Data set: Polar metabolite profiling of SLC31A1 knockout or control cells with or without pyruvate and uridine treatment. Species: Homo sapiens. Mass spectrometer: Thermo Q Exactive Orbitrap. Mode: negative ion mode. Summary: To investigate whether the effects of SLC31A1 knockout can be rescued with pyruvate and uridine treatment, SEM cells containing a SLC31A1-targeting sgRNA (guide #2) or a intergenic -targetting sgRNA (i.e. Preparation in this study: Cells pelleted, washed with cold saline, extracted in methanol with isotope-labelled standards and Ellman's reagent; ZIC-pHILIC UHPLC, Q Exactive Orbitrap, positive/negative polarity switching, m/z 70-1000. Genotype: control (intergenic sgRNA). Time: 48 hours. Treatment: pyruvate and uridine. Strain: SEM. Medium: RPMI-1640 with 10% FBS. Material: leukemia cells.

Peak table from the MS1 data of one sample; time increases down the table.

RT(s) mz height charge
145 147.057 8.1e5 -
145 148.988 4.0e5 -
145 413.942 2.3e5 1
145 112.988 1.4e5 -
145 171.066 8.9e4 -
145 151.040 8.6e4 -
145 120.994 8.5e4 -
145 200.002 7.2e4 -
147 135.030 6.7e5 -
147 179.055 2.7e5 -
147 121.998 1.1e5 -
147 130.017 1.1e5 -
147 180.999 1.0e5 -
147 131.035 9.6e4 -
147 185.082 9.2e4 -
148 261.937 6.8e5 -
148 179.000 4.5e5 -
148 149.000 4.0e5 -
148 128.009 2.2e5 -
148 178.930 1.6e5 -
148 210.023 1.2e5 -
148 89.027 1.1e5 -
148 193.017 1.1e5 -
148 745.561 9.8e4 -
148 121.004 9.5e4 -
148 139.051 8.7e4 -
148 81.046 8.2e4 -
148 173.009 7.4e4 -
148 170.991 7.0e4 -
150 126.012 6.2e5 -
150 178.984 4.4e5 -
150 148.947 1.7e5 -
150 179.059 1.5e5 -
150 148.985 1.4e5 -
150 185.112 1.0e5 -
151 113.024 5.1e5 -
151 115.040 2.3e5 -
151 93.035 2.0e5 -
151 173.018 1.1e5 -
151 147.066 9.5e4 -
151 179.005 8.2e4 -
151 384.963 7.7e4 -
151 222.015 7.5e4 -
152 365.065 1.8e5 -
153 136.994 9.7e5 -
153 163.051 2.6e5 -
153 151.001 1.4e5 -
153 112.988 1.4e5 -
153 166.015 1.2e5 -
153 194.006 8.2e4 -
154 83.014 8.4e5 -
154 468.953 3.6e5 1
154 310.003 2.5e5 -
154 118.030 2.3e5 -
154 570.041 1.6e5 -
154 247.072 1.6e5 -
154 116.014 1.0e5 -
154 142.999 9.8e4 -
154 219.078 9.6e4 -
154 588.052 8.6e4 -
154 366.058 8.5e4 -
154 228.161 8.1e4 -
154 185.987 7.1e4 -
156 364.061 1.3e6 -
156 135.002 2.2e5 -
156 130.017 1.4e5 -
157 139.023 1.5e5 -
157 197.012 1.0e5 -
157 132.987 8.4e4 -
157 96.009 6.9e4 -
159 84.009 1.8e5 -
159 149.042 1.8e5 -
159 146.025 1.0e5 -
159 90.035 9.2e4 -
159 205.160 9.0e4 -
159 87.045 8.5e4 -
159 347.018 7.8e4 -
159 204.051 7.7e4 -
160 122.995 6.8e5 -
160 179.992 3.8e5 -
160 130.931 2.0e5 -
160 173.018 1.2e5 -
160 297.025 1.1e5 -
160 225.981 8.6e4 -
160 140.035 8.2e4 -
160 163.077 8.2e4 -
160 151.040 7.8e4 -
162 144.030 3.1e5 -
162 178.927 1.8e5 -
162 135.062 1.8e5 -
162 148.945 1.8e5 -
162 153.067 1.1e5 -
162 792.545 1.1e5 -
162 368.966 8.5e4 -
162 194.007 8.1e4 -
162 174.041 7.8e4 -
162 152.035 7.0e4 -
163 415.008 1.2e5 -
163 148.988 4.1e5 -
163 112.988 1.5e5 -
163 211.072 1.3e5 -
163 157.051 8.2e4 -
164 407.002 2.0e5 -
165 122.003 9.6e5 -
165 101.061 4.1e5 -
165 533.992 3.9e5 1
165 151.993 2.5e5 -
165 166.985 2.0e5 -
165 181.062 1.5e5 -
165 383.976 1.2e5 -
165 135.015 9.1e4 -
165 522.082 8.7e4 -
165 349.977 8.1e4 -
165 137.063 8.1e4 -
166 100.040 1.0e6 -
166 121.029 9.6e5 -
166 366.971 7.9e5 -
166 490.881 6.1e5 -
166 224.978 5.7e5 -
166 149.994 4.1e5 -
166 87.009 3.9e5 -
166 353.049 2.9e5 -
166 116.035 2.9e5 -
166 180.996 2.6e5 -
166 190.054 2.2e5 -
166 98.025 2.1e5 -
166 563.020 2.1e5 -
166 135.051 2.0e5 -
166 149.002 2.0e5 -
166 238.055 1.5e5 -
166 442.932 1.5e5 -
166 399.057 1.5e5 -
166 174.997 1.4e5 -
166 847.007 1.3e5 -
166 767.549 1.1e5 -
166 125.024 1.1e5 -
166 119.035 9.7e4 -
166 176.028 9.3e4 -
166 335.008 9.2e4 -
166 521.992 8.9e4 -
166 259.034 8.7e4 -
166 399.943 8.6e4 -
166 141.019 8.0e4 -
166 170.991 7.6e4 -
166 222.014 6.9e4 -
167 397.947 7.0e5 -
168 339.030 3.3e5 -
168 147.986 9.6e4 -
169 492.877 1.6e5 -
169 88.988 1.3e5 -
169 198.041 1.2e5 -
169 847.597 1.1e5 -
169 143.071 1.1e5 -
169 213.041 1.1e5 -
169 114.020 8.5e4 -
169 354.029 8.0e4 -
169 420.034 7.9e4 -
169 134.047 7.9e4 -
169 346.981 7.7e4 -
169 354.053 7.2e4 -
171 178.985 4.8e5 -
171 383.966 3.2e5 -
171 149.044 1.3e5 -
171 153.992 1.2e5 -
171 129.031 1.1e5 -
171 121.998 1.1e5 -
171 194.007 7.4e4 -
172 171.999 4.9e5 -
172 209.057 4.7e5 -
172 320.973 2.9e5 -
172 179.046 2.4e5 -
172 253.047 2.0e5 -
172 179.058 1.7e5 -
172 491.884 1.3e5 -
172 167.046 9.0e4 -
172 225.040 8.8e4 -
172 177.997 8.6e4 -
172 870.593 8.4e4 -
173 337.980 9.0e4 -
174 290.979 6.5e5 -
174 137.024 1.9e5 -
174 89.027 1.1e5 -
174 213.982 1.1e5 -
174 480.891 1.1e5 -
174 173.009 1.0e5 -
174 224.986 9.6e4 -
174 287.041 8.8e4 -
174 186.114 8.3e4 -
174 117.056 7.8e4 -
175 378.989 6.8e5 -
175 178.984 4.1e5 -
175 165.997 3.3e5 -
175 153.992 3.2e5 -
175 111.020 1.3e5 -
175 192.049 1.2e5 -
175 154.967 1.1e5 -
175 196.007 9.9e4 -
175 250.018 6.9e4 -
177 256.046 7.6e5 1
177 257.030 4.5e5 1
